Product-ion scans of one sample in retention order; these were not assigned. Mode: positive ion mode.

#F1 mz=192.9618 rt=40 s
m/e: 80.9481; 110.9754; 128.9860; 135.0030; 146.9966; 165.0072
rel_int: 181; 144; 262; 1000; 278; 66

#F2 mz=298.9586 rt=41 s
m/e: 80.9481; 82.9451; 101.0033; 135.0030; 144.9877; 186.0071; 220.9326; 226.9375; 239.0444; 241.0306; 252.9043; 263.0150; 280.9922; 298.9576
rel_int: 1000; 88; 294; 648; 37; 33; 55; 66; 41; 49; 46; 48; 56; 68

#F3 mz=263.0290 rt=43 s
m/e: 80.9481; 82.9451; 135.0030; 205.0685
rel_int: 1000; 282; 60; 530

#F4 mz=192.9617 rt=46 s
m/e: 56.9653; 80.9481; 84.9599; 100.9911; 110.9754; 128.9860; 135.0030; 146.9966; 152.0319; 165.0073
rel_int: 35; 147; 67; 65; 72; 150; 1000; 179; 87; 107

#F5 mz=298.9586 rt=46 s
m/e: 80.9481; 101.0031; 135.0030; 164.9303; 180.9042; 226.9372; 280.9923; 298.9590
rel_int: 1000; 47; 765; 69; 32; 63; 66; 116

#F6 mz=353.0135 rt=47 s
m/e: 80.9481; 135.0029; 177.0249; 177.0694; 280.9922; 353.0130
rel_int: 39; 1000; 64; 45; 162; 100

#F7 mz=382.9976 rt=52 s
m/e: 80.9481; 174.0140; 231.9726; 325.0388
rel_int: 162; 1000; 96; 260

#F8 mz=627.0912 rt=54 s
m/e: 174.0141; 195.9963; 325.0387; 476.0630
rel_int: 1000; 45; 604; 157

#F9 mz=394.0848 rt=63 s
m/e: 135.0030; 207.0243; 210.0504
rel_int: 148; 219; 1000

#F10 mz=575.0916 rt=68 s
m/e: 135.0030; 207.0242; 319.0378; 391.0593
rel_int: 407; 1000; 163; 239

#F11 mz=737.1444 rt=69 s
m/e: 135.0030; 207.0241; 287.0005; 319.0388; 391.0592
rel_int: 287; 1000; 35; 145; 357

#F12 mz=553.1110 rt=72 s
m/e: 135.0030; 207.0242; 265.0144; 319.0380; 391.0597
rel_int: 356; 1000; 56; 125; 203

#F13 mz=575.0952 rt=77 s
m/e: 135.0031; 207.0242; 319.0383; 391.0594
rel_int: 373; 1000; 138; 248

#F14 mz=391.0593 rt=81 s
m/e: 135.0030; 149.0235; 207.0243; 319.0379; 391.0581
rel_int: 499; 45; 1000; 110; 37

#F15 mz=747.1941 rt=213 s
m/e: 135.0031; 207.0243; 279.0454
rel_int: 111; 604; 1000

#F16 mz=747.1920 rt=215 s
m/e: 135.0029; 207.0242; 279.0454
rel_int: 142; 625; 1000

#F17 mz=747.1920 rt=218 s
m/e: 135.0030; 207.0242; 279.0454
rel_int: 110; 551; 1000

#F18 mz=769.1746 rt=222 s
m/e: 135.0029; 207.0245; 278.9219; 279.0453; 391.0586; 463.0795; 528.9890; 535.1027
rel_int: 154; 1000; 44; 876; 98; 148; 56; 57

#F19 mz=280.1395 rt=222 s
m/e: 86.0963; 87.0999; 120.0116; 120.0809; 121.0844; 135.0029; 136.0063; 207.0247; 208.0282
rel_int: 49; 43; 65; 952; 1000; 122; 43; 74; 133

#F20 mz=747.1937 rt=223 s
m/e: 135.0030; 207.0242; 279.0454
rel_int: 127; 574; 1000

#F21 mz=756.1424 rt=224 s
m/e: 177.9928; 205.9877; 217.9874; 233.9824; 235.9980; 251.9929; 262.0150; 278.0091; 306.0031; 378.0250; 450.0482
rel_int: 52; 106; 56; 1000; 51; 107; 33; 294; 175; 252; 79

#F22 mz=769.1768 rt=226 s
m/e: 135.0030; 207.0242; 265.0156; 279.0453; 391.0595; 463.0817; 535.1031
rel_int: 212; 1000; 51; 896; 149; 146; 167

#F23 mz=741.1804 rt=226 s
m/e: 69.0356; 116.0322; 173.0123; 191.0233; 217.0397; 219.0167; 237.0282; 245.0331; 263.0445; 273.0310; 281.0511; 291.0388; 291.0693; 309.0499; 322.6770; 330.2221; 345.0509; 363.0594; 435.0818; 507.1008; 711.6573
rel_int: 54; 63; 178; 301; 157; 139; 213; 180; 281; 140; 61; 1000; 72; 219; 62; 67; 456; 701; 434; 284; 72

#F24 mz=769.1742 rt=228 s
m/e: 103.1049; 121.1461; 135.0030; 161.2014; 207.0243; 257.0651; 279.0454; 301.0726; 391.0577; 463.0807; 535.0994; 583.9061; 651.2485
rel_int: 60; 64; 188; 63; 1000; 130; 927; 234; 147; 120; 230; 80; 77

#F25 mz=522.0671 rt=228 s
m/e: 177.9922; 205.9873; 217.9872; 233.9824; 235.9975; 251.9929; 278.0087; 306.0038; 378.0243
rel_int: 84; 168; 34; 1000; 48; 143; 350; 179; 136

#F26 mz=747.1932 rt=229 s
m/e: 96.0542; 105.9615; 108.9343; 135.0031; 150.9450; 204.9095; 207.0244; 279.0457; 290.0752; 314.9744; 449.5283; 600.5797
rel_int: 38; 36; 38; 141; 39; 41; 523; 1000; 44; 50; 42; 53

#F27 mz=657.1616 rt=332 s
m/e: 135.0031; 207.0243; 279.0455; 351.0668
rel_int: 116; 614; 1000; 915

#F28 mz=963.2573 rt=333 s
m/e: 135.0031; 207.0242; 279.0453; 351.0667
rel_int: 54; 317; 690; 1000

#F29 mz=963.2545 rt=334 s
m/e: 135.0029; 207.0241; 279.0454; 351.0666
rel_int: 56; 303; 707; 1000

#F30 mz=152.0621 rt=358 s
m/e: 78.9991; 79.0181; 88.0044; 97.0097; 100.0145; 111.0202; 115.9642; 133.9746; 138.9800; 152.0622
rel_int: 31; 17; 410; 139; 31; 46; 113; 59; 45; 1000

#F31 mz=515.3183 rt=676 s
m/e: 83.0492; 107.0495; 114.0344; 121.1369; 137.8760; 171.8451; 212.7674; 296.2404; 299.1286; 423.1165; 489.8557; 515.3195
rel_int: 146; 103; 54; 50; 49; 49; 52; 59; 189; 54; 71; 1000

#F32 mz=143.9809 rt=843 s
m/e: 56.9653; 61.0078; 61.9283; 70.0130; 71.0109; 79.0181; 80.0161; 82.0227; 88.0233; 91.0278; 100.0332; 102.9545; 120.9650; 143.9811
rel_int: 137; 35; 62; 435; 37; 1000; 72; 31; 289; 137; 34; 84; 369; 36

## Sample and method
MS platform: Q Exactive
Sample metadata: extract: methanol-water 1:1; material: Pickles; method: reverse phase C18, positive ESI, Q Exactive
Project: Burger ingredients common human diet
